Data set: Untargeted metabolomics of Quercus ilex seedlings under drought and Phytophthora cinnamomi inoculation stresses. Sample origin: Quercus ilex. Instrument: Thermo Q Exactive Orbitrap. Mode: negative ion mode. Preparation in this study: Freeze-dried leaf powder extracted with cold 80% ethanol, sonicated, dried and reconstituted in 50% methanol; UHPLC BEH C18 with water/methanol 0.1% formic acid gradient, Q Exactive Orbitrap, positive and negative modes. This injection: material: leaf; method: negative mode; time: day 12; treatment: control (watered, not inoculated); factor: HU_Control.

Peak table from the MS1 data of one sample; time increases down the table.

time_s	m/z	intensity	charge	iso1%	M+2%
380	601.154	1.6e6	1	29	-
380	343.139	8.3e5	1	26	-
380	787.172	6.7e6	1	40	11
380	557.240	1.6e6	1	35	-
380	617.245	1.5e6	1	29	-
380	509.185	8.4e5	1	22	-
380	249.080	5.6e6	1	11	6
380	130.944	4.9e6	-	-	-
380	441.198	2.3e6	1	20	-
380	263.129	9.7e5	-	-	-
380	423.296	9.0e5	1	22	-
380	469.150	8.3e5	-	-	-
381	417.213	2.3e6	1	21	-
381	419.134	1.2e6	1	32	-
381	345.155	1.0e6	1	17	-
381	485.202	8.7e5	1	30	-
381	533.127	8.0e5	1	25	-
381	113.989	7.4e6	-	-	-
381	467.169	1.6e6	1	20	-
381	551.270	1.1e6	1	37	-
381	643.130	8.4e5	1	29	-
381	461.145	8.1e5	1	28	-
382	405.167	1.0e6	1	22	32
382	241.108	6.5e6	1	13	-
382	537.327	8.9e5	1	28	-
383	164.957	6.8e6	-	-	-
383	517.171	2.7e6	1	26	-
383	232.944	1.9e6	-	-	-
383	583.333	1.5e6	1	37	-
383	254.926	1.2e6	-	-	-
383	487.182	1.1e6	1	22	-
383	517.190	8.7e5	1	22	-
383	533.223	9.4e5	1	35	31
384	328.025	3.9e6	1	14	-
384	115.920	2.4e6	1	6	-
384	451.219	1.4e6	1	24	-
384	316.947	1.2e6	-	-	-
384	114.934	1.2e6	-	-	-
384	461.073	1.2e6	1	23	-
384	461.203	1.1e6	1	22	-
384	197.963	1.0e6	-	-	-
384	805.292	8.9e5	1	35	-
384	511.181	8.2e5	1	26	-
384	130.944	6.6e6	-	-	-
384	633.255	2.0e6	1	37	20
384	283.028	9.6e5	-	-	-
384	384.935	4.6e6	1	7	-
384	78.959	2.7e6	-	-	-
384	101.934	1.6e6	-	-	-
384	501.161	1.1e6	1	28	-
384	567.265	9.9e5	1	25	-
384	595.222	9.6e5	1	27	-
384	229.108	8.4e5	-	-	-
384	527.234	4.9e6	1	24	6
384	451.140	2.2e6	1	31	-
384	512.203	1.4e6	1	20	-
384	319.077	1.4e6	-	-	-
384	639.206	1.1e6	1	39	-
384	599.234	8.3e5	1	42	-
385	251.090	2.4e6	1	12	-
385	395.192	2.0e6	1	19	-
385	481.229	1.5e6	1	22	-
385	383.132	1.0e6	1	18	-
385	463.180	9.4e5	-	-	-
385	577.208	9.3e5	-	-	-
385	433.150	9.2e5	1	25	-
385	387.145	5.6e6	1	27	-
385	655.222	2.8e6	1	30	-
385	555.207	2.5e6	1	32	-
385	501.138	2.3e6	1	28	-
385	511.239	1.1e6	1	25	-
385	461.109	6.2e6	1	23	5
385	509.223	2.2e6	-	-	-
386	575.101	1.4e6	1	30	-
386	281.034	9.6e5	-	-	-
386	397.114	8.6e5	1	27	-
386	113.989	7.8e6	-	-	-
386	130.944	6.1e6	-	-	-
386	287.050	2.6e6	1	12	-
386	317.040	1.8e6	1	12	-
386	533.187	9.2e5	1	30	-
386	295.058	9.0e5	-	-	-
386	339.022	9.0e5	-	-	-
387	485.334	1.4e6	1	29	-
387	401.049	1.4e6	1	20	-
387	385.150	7.9e5	-	-	-
387	355.038	7.9e5	-	-	-
387	525.218	5.5e6	1	26	-
387	429.154	1.4e6	1	18	-
387	593.206	1.1e6	1	28	-
387	209.079	1.1e6	-	-	-
388	367.152	1.2e6	1	21	26
388	495.187	9.7e5	1	31	-
388	113.989	7.7e6	-	-	-
388	429.176	6.9e6	1	23	-
388	130.944	5.7e6	-	-	-
388	145.087	8.8e5	-	-	-
388	417.213	5.5e6	1	21	3
388	485.200	2.2e6	1	22	11
388	517.192	2.1e6	1	26	-
388	551.270	1.9e6	1	26	-
389	447.093	3.7e6	1	25	-
389	445.151	1.9e6	1	23	-
389	421.280	1.7e6	1	23	-
389	461.239	8.7e5	-	-	-
389	499.180	8.0e6	1	25	4
389	547.239	2.1e6	1	26	-
389	607.221	1.2e6	1	30	29
389	489.268	7.7e5	1	24	-
389	539.234	6.0e6	1	24	41
389	491.119	2.2e6	1	26	-
389	354.239	2.2e6	1	17	-
390	468.232	5.6e6	1	25	3
390	493.229	2.3e6	1	24	-
390	80.502	1.2e6	-	-	-
390	637.234	8.2e5	1	37	-
390	497.224	7.3e6	1	25	6
390	565.211	2.2e6	1	23	-
390	561.216	8.0e5	1	29	-
390	80.391	6.6e6	-	-	-
390	181.051	1.8e6	-	-	-
390	80.390	7.2e6	-	-	-
390	80.503	3.2e6	-	-	-
390	677.492	2.6e6	1	47	-
390	80.502	2.0e6	-	-	-
390	535.239	1.1e6	1	25	-
391	795.433	4.3e6	1	52	18
391	481.171	1.5e6	1	32	-
391	859.477	1.4e6	1	50	14
391	475.161	9.1e5	1	26	-
391	789.480	1.6e6	1	46	-
391	565.249	8.6e5	1	45	-
391	843.462	9.2e5	1	44	-
391	463.180	8.6e5	1	21	-
392	740.492	4.1e6	1	38	-
392	965.654	1.7e6	1	77	21
392	328.025	1.1e6	-	-	-
392	417.176	1.7e6	1	21	-
392	809.448	6.7e6	1	54	18
393	309.132	5.6e6	1	17	-
393	379.197	2.8e6	1	19	-
393	385.127	2.2e6	1	15	-
393	377.119	1.4e6	1	16	-
393	577.250	1.4e6	1	36	-
393	497.203	1.1e6	1	23	-
393	633.255	9.7e5	1	33	-
393	645.276	3.7e6	1	33	7
394	489.104	8.0e6	1	26	6
394	415.197	3.7e6	1	22	-
394	483.186	3.1e6	1	21	-
394	469.192	1.1e6	1	26	-
394	512.203	1.1e6	-	-	-
394	543.208	1.4e6	1	28	-
395	511.145	1.3e6	1	25	-
395	571.239	5.6e6	1	32	7
395	435.223	2.2e6	1	22	-
395	585.234	1.1e6	1	44	-
395	421.281	6.3e6	1	24	3
395	387.145	6.1e6	1	21	4
395	501.138	3.4e6	1	23	-
395	601.250	1.2e6	1	32	21
395	433.150	1.1e6	1	25	-
395	243.124	9.4e5	-	-	-
396	489.268	3.3e6	1	25	-
396	511.239	2.6e6	1	26	-
396	503.211	1.1e6	1	32	-
396	319.077	9.6e5	-	-	-
396	551.270	8.7e5	1	31	-
396	485.166	7.7e5	1	30	-
396	407.192	1.4e6	1	22	-
396	547.239	1.3e6	-	-	-
396	685.250	1.9e6	1	41	-
396	557.223	1.1e6	1	33	42
396	539.234	8.1e5	1	31	-
396	555.245	2.8e6	1	31	7
396	112.982	2.6e6	-	-	-
396	535.239	1.6e6	1	27	-
396	385.150	1.2e6	1	25	-
396	491.213	1.1e6	1	31	-
396	555.133	9.4e5	1	27	-
396	475.180	8.7e5	1	32	-
397	615.245	2.5e6	1	34	-
397	623.232	1.0e6	1	35	-
397	113.989	7.9e6	-	-	-
397	545.187	1.6e6	1	29	-
397	212.911	1.3e6	-	-	-
397	164.957	6.5e6	-	-	-
397	112.982	2.6e6	-	-	-
397	232.944	1.6e6	-	-	-
397	216.928	9.4e5	-	-	-
398	575.232	1.8e6	1	32	-
398	355.082	8.1e5	1	21	-
398	475.124	4.2e6	1	28	-
398	455.213	4.1e6	1	22	5
398	327.229	1.3e6	1	20	-
398	273.077	8.7e5	-	-	-
399	227.071	3.0e6	1	15	-
399	461.202	1.0e6	-	-	-
399	266.919	7.8e5	-	-	-
399	449.203	3.0e6	1	23	-
